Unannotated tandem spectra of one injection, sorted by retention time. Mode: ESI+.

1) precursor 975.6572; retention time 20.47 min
90.977=0.020
226.951=0.018
362.925=0.022
973.641=0.171
975.657=1.000

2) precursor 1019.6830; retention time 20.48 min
1017.667=0.283
1019.683=1.000

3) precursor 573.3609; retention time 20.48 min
573.360=1.000

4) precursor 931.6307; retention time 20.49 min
929.617=0.106
931.632=1.000

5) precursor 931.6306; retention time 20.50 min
929.614=0.182
931.631=1.000

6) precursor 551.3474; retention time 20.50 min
551.348=1.000

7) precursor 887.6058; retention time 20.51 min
885.591=0.117
887.606=1.000

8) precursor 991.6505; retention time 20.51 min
991.652=1.000

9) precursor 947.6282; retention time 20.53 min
226.951=0.022
809.586=0.024
947.627=1.000

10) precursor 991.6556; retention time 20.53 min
990.623=0.034
991.652=1.000

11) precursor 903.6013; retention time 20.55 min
90.976=0.025
226.951=0.023
903.601=1.000

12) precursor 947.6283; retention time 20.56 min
226.954=0.031
947.627=1.000

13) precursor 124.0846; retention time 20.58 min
64.927=0.016
83.060=0.055
106.066=0.021
122.097=0.220
124.087=1.000

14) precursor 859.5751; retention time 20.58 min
859.574=1.000

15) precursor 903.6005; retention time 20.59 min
902.577=0.050
903.600=1.000

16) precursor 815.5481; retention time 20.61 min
184.073=0.176
815.549=1.000

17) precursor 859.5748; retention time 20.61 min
858.550=0.053
859.574=1.000

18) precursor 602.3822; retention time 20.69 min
199.134=0.028
283.264=0.028
569.863=0.011
600.376=0.010
602.382=1.000

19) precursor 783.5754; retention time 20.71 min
86.096=0.072
125.000=0.087
184.074=0.670
393.299=1.000
394.302=0.223
395.304=0.036
413.267=0.463
414.271=0.136

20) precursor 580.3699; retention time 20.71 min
199.134=0.022
283.264=0.024
284.270=0.007
580.369=1.000

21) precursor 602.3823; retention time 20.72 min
199.133=0.024
283.263=0.033
602.382=1.000

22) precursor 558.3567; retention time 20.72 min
199.133=0.014
283.263=0.016
558.356=1.000

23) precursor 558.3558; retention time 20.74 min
199.133=0.015
283.263=0.014
558.356=1.000

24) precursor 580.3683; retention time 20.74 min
199.132=0.024
283.264=0.021
514.330=0.006
580.369=1.000

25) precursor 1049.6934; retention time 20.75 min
793.454=0.020
794.454=0.009
877.586=0.022
932.601=0.007
1049.695=1.000

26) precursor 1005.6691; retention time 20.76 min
749.430=0.013
833.558=0.010
887.567=0.006
1003.645=0.008
1005.669=1.000

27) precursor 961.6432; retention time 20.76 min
621.414=0.005
705.401=0.008
789.533=0.008
959.615=0.006
961.643=1.000

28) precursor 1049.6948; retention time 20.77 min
793.455=0.025
794.462=0.011
877.586=0.021
931.596=0.013
1049.695=1.000

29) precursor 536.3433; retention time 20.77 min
199.133=0.015
536.343=1.000

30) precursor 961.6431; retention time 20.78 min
705.406=0.008
789.531=0.007
961.643=1.000

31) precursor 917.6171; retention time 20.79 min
661.379=0.006
745.502=0.006
915.607=0.007
917.618=1.000

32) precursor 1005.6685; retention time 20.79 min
749.432=0.013
833.560=0.009
1005.669=1.000

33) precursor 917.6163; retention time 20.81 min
745.506=0.006
917.616=1.000

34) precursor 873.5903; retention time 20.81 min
808.582=0.008
873.591=1.000

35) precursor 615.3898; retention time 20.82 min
199.133=0.030
309.280=0.026
613.386=0.007
613.427=0.012
615.390=1.000

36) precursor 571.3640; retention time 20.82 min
199.134=0.015
309.279=0.015
569.400=0.011
571.363=1.000

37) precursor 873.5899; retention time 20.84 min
808.585=0.009
873.591=1.000

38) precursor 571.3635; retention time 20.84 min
199.134=0.016
309.280=0.012
569.402=0.010
571.364=1.000

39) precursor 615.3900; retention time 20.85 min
199.133=0.030
309.280=0.022
549.351=0.008
613.391=0.008
613.430=0.010
615.390=1.000

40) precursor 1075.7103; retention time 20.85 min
793.457=0.034
794.457=0.011
865.473=0.010
903.600=0.019
904.604=0.014
1073.702=0.013
1075.711=1.000

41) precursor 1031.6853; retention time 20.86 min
309.282=0.006
749.424=0.014
859.576=0.009
1029.670=0.012
1031.684=1.000

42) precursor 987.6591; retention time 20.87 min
705.403=0.010
985.645=0.010
987.659=1.000

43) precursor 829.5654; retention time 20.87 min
828.544=0.056
829.565=1.000

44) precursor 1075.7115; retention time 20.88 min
793.453=0.033
794.455=0.011
865.474=0.009
903.599=0.021
1073.709=0.026
1075.710=1.000

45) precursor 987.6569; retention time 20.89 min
705.403=0.009
815.548=0.006
985.647=0.007
987.658=1.000

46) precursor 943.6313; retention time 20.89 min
661.379=0.008
808.583=0.006
941.613=0.011
943.632=1.000

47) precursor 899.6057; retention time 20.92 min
226.952=0.006
897.593=0.009
899.607=1.000

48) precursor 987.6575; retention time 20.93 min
985.661=0.019
987.660=1.000

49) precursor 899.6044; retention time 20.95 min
226.954=0.007
230.140=0.006
897.590=0.007
899.607=1.000

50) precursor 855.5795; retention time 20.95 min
90.977=0.011
226.952=0.017
853.565=0.012
855.581=1.000

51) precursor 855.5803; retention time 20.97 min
90.976=0.014
158.962=0.009
226.952=0.019
311.294=0.011
855.580=1.000

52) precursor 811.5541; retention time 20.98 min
86.096=0.033
124.999=0.025
146.982=0.017
184.073=0.139
750.516=0.021
809.589=0.040
811.554=1.000

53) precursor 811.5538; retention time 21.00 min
86.096=0.030
125.000=0.016
184.074=0.131
750.517=0.017
809.584=0.033
811.554=1.000

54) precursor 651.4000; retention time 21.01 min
226.953=0.025
311.295=0.191
615.423=0.310
616.427=0.141
617.425=0.028
649.421=0.334
651.400=1.000

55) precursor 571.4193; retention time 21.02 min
569.402=0.008
571.418=1.000

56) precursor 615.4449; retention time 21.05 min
613.393=0.009
613.428=0.013
613.894=0.008
615.443=1.000

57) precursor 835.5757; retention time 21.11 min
90.976=0.008
184.075=0.006
226.952=0.012
362.927=0.006
551.303=0.010
833.559=0.019
835.576=1.000

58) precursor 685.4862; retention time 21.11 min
621.398=0.023
683.427=0.044
683.929=0.042
685.486=1.000

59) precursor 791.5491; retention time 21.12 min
507.278=0.008
791.550=1.000

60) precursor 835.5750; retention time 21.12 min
551.304=0.010
833.557=0.009
835.575=1.000

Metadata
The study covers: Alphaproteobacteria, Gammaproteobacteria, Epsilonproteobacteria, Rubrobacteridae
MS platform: maXis
Material: bacterial cells
Method: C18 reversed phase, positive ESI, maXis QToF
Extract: acetone extract of biomass
Project: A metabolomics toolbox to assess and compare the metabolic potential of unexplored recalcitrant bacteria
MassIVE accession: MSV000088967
